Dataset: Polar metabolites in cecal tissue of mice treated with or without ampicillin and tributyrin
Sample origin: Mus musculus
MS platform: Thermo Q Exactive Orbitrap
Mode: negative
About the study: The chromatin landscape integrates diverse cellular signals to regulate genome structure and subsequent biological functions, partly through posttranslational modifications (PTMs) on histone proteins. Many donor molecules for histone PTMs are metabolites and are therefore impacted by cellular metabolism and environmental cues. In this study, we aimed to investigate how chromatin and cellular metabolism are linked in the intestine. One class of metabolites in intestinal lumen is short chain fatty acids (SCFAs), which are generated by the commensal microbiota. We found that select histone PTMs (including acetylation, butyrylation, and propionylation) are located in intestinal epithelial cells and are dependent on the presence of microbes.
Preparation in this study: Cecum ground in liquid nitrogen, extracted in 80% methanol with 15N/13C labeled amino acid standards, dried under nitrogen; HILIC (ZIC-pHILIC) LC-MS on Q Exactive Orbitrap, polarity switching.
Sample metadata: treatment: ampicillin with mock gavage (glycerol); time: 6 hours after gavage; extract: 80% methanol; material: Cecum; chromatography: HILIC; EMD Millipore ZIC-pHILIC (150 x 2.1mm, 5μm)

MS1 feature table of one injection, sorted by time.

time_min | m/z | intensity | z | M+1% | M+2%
13.43 | 486.195 | 1.5e5 | 1 | 20 | 4
13.43 | 460.168 | 7.3e4 | 1 | 20 | -
13.46 | 221.067 | 2.6e5 | - | - | -
13.46 | 152.996 | 1.3e5 | - | - | -
13.46 | 140.072 | 8.6e4 | - | - | -
13.46 | 166.062 | 7.1e4 | - | - | -
13.46 | 535.110 | 2.0e5 | - | - | -
13.46 | 591.253 | 1.5e5 | 1 | 27 | 12
13.49 | 106.041 | 3.7e5 | - | - | -
13.49 | 186.038 | 1.3e5 | - | - | -
13.49 | 196.000 | 1.0e5 | - | - | -
13.49 | 122.072 | 7.8e4 | - | - | -
13.49 | 262.074 | 7.0e4 | - | - | -
13.49 | 184.061 | 6.2e4 | - | - | -
13.49 | 295.067 | 5.3e4 | - | - | -
13.50 | 563.141 | 1.9e5 | 1 | 32 | -
13.50 | 533.173 | 1.8e5 | 1 | 23 | -
13.50 | 519.157 | 1.1e5 | 1 | 24 | -
13.50 | 503.162 | 4.9e4 | 1 | 23 | -
13.52 | 270.946 | 3.5e5 | 1 | 7 | 97
13.52 | 62.997 | 7.8e4 | - | - | -
13.52 | 365.072 | 7.3e4 | - | - | -
13.52 | 254.933 | 5.7e4 | - | - | -
13.52 | 222.050 | 5.0e4 | - | - | -
13.52 | 307.086 | 5.0e4 | - | - | -
13.53 | 510.194 | 3.4e5 | 1 | 21 | 5
13.53 | 547.155 | 1.5e5 | 1 | 22 | -
13.53 | 505.178 | 5.1e4 | 1 | 21 | -
13.55 | 383.120 | 2.5e5 | 1 | 18 | -
13.55 | 355.125 | 2.1e5 | - | - | -
13.55 | 123.902 | 1.4e5 | - | - | -
13.55 | 437.048 | 5.1e4 | - | - | -
13.56 | 491.162 | 2.4e5 | 1 | 19 | 4
13.58 | 371.119 | 1.8e5 | 1 | 16 | -
13.58 | 327.094 | 1.2e5 | 1 | 20 | -
13.58 | 365.089 | 7.7e4 | - | - | -
13.58 | 144.078 | 7.3e4 | - | - | -
13.58 | 334.083 | 6.0e4 | - | - | -
13.58 | 154.018 | 5.2e4 | - | - | -
13.59 | 555.174 | 2.5e5 | 1 | 23 | 6
13.59 | 535.189 | 2.4e5 | 1 | 22 | 6
13.59 | 567.134 | 1.5e5 | 1 | 21 | 6
13.59 | 554.178 | 5.2e4 | - | - | -
13.62 | 335.079 | 3.2e5 | 1 | 12 | -
13.62 | 142.917 | 2.2e5 | - | - | -
13.62 | 181.029 | 2.2e5 | - | - | -
13.62 | 140.919 | 2.1e5 | - | - | -
13.62 | 272.980 | 1.4e5 | - | - | -
13.62 | 270.982 | 1.4e5 | - | - | -
13.62 | 435.051 | 8.8e4 | - | - | -
13.62 | 601.176 | 3.9e5 | 1 | 21 | 6
13.62 | 513.076 | 4.9e4 | 1 | 13 | -
13.65 | 279.053 | 4.5e5 | 1 | 10 | -
13.65 | 163.073 | 3.2e5 | - | - | -
13.65 | 106.041 | 2.9e5 | - | - | -
13.65 | 309.063 | 1.6e5 | - | - | -
13.65 | 379.105 | 1.6e5 | - | - | -
13.65 | 278.056 | 8.1e4 | - | - | -
13.65 | 335.042 | 6.2e4 | - | - | -
13.65 | 187.109 | 4.9e4 | - | - | -
13.65 | 499.148 | 2.3e5 | 1 | 18 | -
13.65 | 491.094 | 1.1e5 | 1 | 13 | -
13.68 | 247.047 | 6.9e4 | - | - | -
13.68 | 293.069 | 5.0e4 | - | - | -
13.69 | 808.120 | 1.0e5 | 1 | 31 | 10
13.71 | 172.062 | 4.3e5 | 1 | 10 | -
13.71 | 108.013 | 4.1e5 | - | - | -
13.71 | 322.082 | 1.1e5 | - | - | -
13.71 | 359.084 | 6.7e4 | - | - | -
13.71 | 413.071 | 6.6e4 | - | - | -
13.71 | 315.093 | 5.5e4 | - | - | -
13.72 | 587.160 | 2.1e5 | 1 | 22 | 6
13.74 | 347.103 | 3.7e5 | 1 | 14 | -
13.74 | 214.783 | 3.1e5 | - | - | -
13.74 | 258.982 | 1.8e5 | - | - | -
13.74 | 260.980 | 1.7e5 | - | - | -
13.74 | 212.786 | 1.5e5 | - | - | -
13.74 | 364.049 | 1.3e5 | - | - | -
13.74 | 366.046 | 8.0e4 | - | - | -
13.74 | 135.895 | 6.0e4 | - | - | -
13.74 | 368.045 | 6.0e4 | - | - | -
13.74 | 246.947 | 5.3e4 | - | - | -
13.74 | 220.776 | 4.9e4 | - | - | -
13.78 | 216.781 | 2.9e5 | - | - | -
13.78 | 347.085 | 2.3e5 | 1 | 11 | 16
13.78 | 92.928 | 1.9e5 | - | - | -
13.78 | 94.925 | 1.7e5 | - | - | -
13.78 | 218.778 | 1.3e5 | - | - | -
13.78 | 173.082 | 1.1e5 | - | - | -
13.78 | 333.069 | 8.2e4 | - | - | -
13.78 | 175.828 | 7.6e4 | - | - | -
13.78 | 280.104 | 6.1e4 | - | - | -
13.78 | 302.136 | 5.2e4 | - | - | -
13.78 | 248.945 | 5.1e4 | - | - | -
13.81 | 134.895 | 4.1e5 | - | - | -
13.81 | 176.826 | 3.7e5 | - | - | -
13.81 | 192.023 | 2.9e5 | - | - | -
13.81 | 335.050 | 2.5e5 | - | - | -
13.81 | 353.090 | 2.3e5 | 1 | 10 | -
13.81 | 359.048 | 1.7e5 | - | - | -
13.81 | 371.083 | 1.4e5 | - | - | -
13.81 | 387.114 | 1.4e5 | - | - | -
13.81 | 174.041 | 1.2e5 | - | - | -
13.81 | 326.099 | 1.1e5 | - | - | -
13.81 | 275.054 | 1.1e5 | - | - | -
13.81 | 366.109 | 1.0e5 | - | - | -
13.81 | 168.018 | 1.0e5 | - | - | -
13.81 | 341.109 | 9.4e4 | - | - | -
13.81 | 108.902 | 9.2e4 | - | - | -
13.81 | 102.957 | 6.9e4 | - | - | -
13.81 | 269.014 | 6.5e4 | - | - | -
13.81 | 165.837 | 6.2e4 | - | - | -
13.81 | 163.840 | 6.0e4 | - | - | -
13.81 | 245.007 | 6.0e4 | - | - | -
13.81 | 219.051 | 5.9e4 | - | - | -
13.81 | 178.823 | 5.5e4 | - | - | -
13.81 | 215.033 | 5.3e4 | - | - | -
13.81 | 424.126 | 5.3e4 | - | - | -
13.81 | 246.057 | 5.1e4 | - | - | -
13.81 | 192.052 | 4.9e4 | - | - | -
13.81 | 521.173 | 2.5e5 | 1 | 20 | 4
13.81 | 521.122 | 1.4e5 | 1 | 21 | 36
13.81 | 533.137 | 1.4e5 | 1 | 23 | 5
13.81 | 509.138 | 5.9e4 | 1 | 19 | -
13.84 | 283.030 | 4.2e5 | 1 | 7 | -
13.84 | 189.004 | 3.0e5 | - | - | -
13.84 | 228.009 | 2.3e5 | - | - | -
13.84 | 132.868 | 1.9e5 | - | - | -
13.84 | 379.069 | 1.7e5 | - | - | -
13.84 | 359.120 | 1.5e5 | - | - | -
13.84 | 264.055 | 1.5e5 | - | - | -
13.84 | 136.892 | 1.3e5 | - | - | -
13.84 | 181.966 | 1.1e5 | - | - | -
13.84 | 282.033 | 8.0e4 | - | - | -
13.84 | 214.996 | 7.7e4 | - | - | -
13.84 | 204.056 | 7.7e4 | - | - | -
13.84 | 316.097 | 6.2e4 | - | - | -
13.84 | 365.052 | 5.5e4 | - | - | -
13.84 | 208.935 | 5.3e4 | - | - | -
13.84 | 262.093 | 5.2e4 | - | - | -
13.84 | 237.062 | 4.9e4 | - | - | -
13.84 | 529.159 | 2.5e5 | 1 | 21 | -
13.84 | 539.105 | 1.3e5 | 1 | 23 | -
13.84 | 527.051 | 8.3e4 | 1 | 24 | -
13.84 | 541.122 | 8.2e4 | 1 | 22 | -
13.84 | 610.165 | 7.6e4 | 1 | 27 | -
13.84 | 472.118 | 6.7e4 | 1 | 14 | -
13.84 | 528.162 | 5.0e4 | - | - | -
13.87 | 72.993 | 4.6e5 | - | - | -
13.87 | 106.041 | 4.4e5 | - | - | -
13.87 | 112.988 | 4.1e5 | - | - | -
13.87 | 292.036 | 3.5e5 | - | - | -
13.87 | 82.972 | 3.1e5 | - | - | -
13.87 | 161.009 | 3.0e5 | - | - | -
13.87 | 73.029 | 1.4e5 | - | - | -
13.87 | 267.072 | 7.6e4 | - | - | -
13.87 | 244.023 | 6.2e4 | - | - | -
13.87 | 136.863 | 5.5e4 | - | - | -
13.88 | 445.107 | 4.4e5 | 1 | 15 | -
13.88 | 449.107 | 1.6e5 | - | - | -
13.88 | 471.079 | 1.3e5 | 1 | 18 | -
13.88 | 521.034 | 1.2e5 | - | - | -
13.88 | 537.008 | 6.4e4 | - | - | -
13.88 | 501.106 | 6.4e4 | 1 | 28 | -
13.88 | 441.152 | 5.2e4 | 1 | 28 | -
13.90 | 158.082 | 3.3e5 | - | - | -
13.90 | 146.046 | 2.6e5 | - | - | -
13.90 | 83.014 | 2.5e5 | - | - | -
13.90 | 105.019 | 2.1e5 | - | - | -
13.90 | 125.001 | 1.8e5 | - | - | -
13.90 | 78.959 | 1.1e5 | - | - | -
13.90 | 160.061 | 1.0e5 | - | - | -
13.90 | 134.865 | 9.9e4 | - | - | -
13.90 | 199.001 | 9.6e4 | - | - | -
13.90 | 249.061 | 9.4e4 | - | - | -
13.90 | 166.975 | 9.1e4 | - | - | -
13.91 | 543.174 | 2.8e5 | 1 | 21 | 8
13.91 | 771.064 | 7.7e4 | 1 | 17 | 28
13.93 | 281.088 | 4.7e5 | 1 | 14 | -
13.93 | 313.056 | 3.3e5 | 1 | 16 | -
13.93 | 152.872 | 2.6e5 | - | - | -
13.93 | 294.993 | 1.9e5 | - | - | -
13.93 | 154.869 | 1.8e5 | - | - | -
13.93 | 115.004 | 1.6e5 | - | - | -
13.93 | 250.093 | 1.4e5 | - | - | -
13.93 | 290.088 | 1.3e5 | - | - | -
13.93 | 321.082 | 9.0e4 | - | - | -
13.93 | 99.970 | 6.7e4 | - | - | -
13.93 | 261.088 | 6.3e4 | - | - | -
13.93 | 144.006 | 5.9e4 | - | - | -
13.94 | 613.051 | 2.0e5 | 1 | 28 | 7
13.94 | 469.140 | 8.1e4 | - | - | -
13.94 | 495.076 | 7.8e4 | 1 | 21 | 31
13.94 | 459.099 | 6.1e4 | 1 | 15 | -
13.94 | 496.148 | 4.9e4 | 1 | 23 | -
13.96 | 72.994 | 2.2e5 | - | - | -
13.96 | 304.071 | 1.1e5 | - | - | -
13.96 | 217.016 | 9.2e4 | - | - | -
13.96 | 402.133 | 8.5e4 | - | - | -
13.96 | 343.124 | 6.6e4 | - | - | -
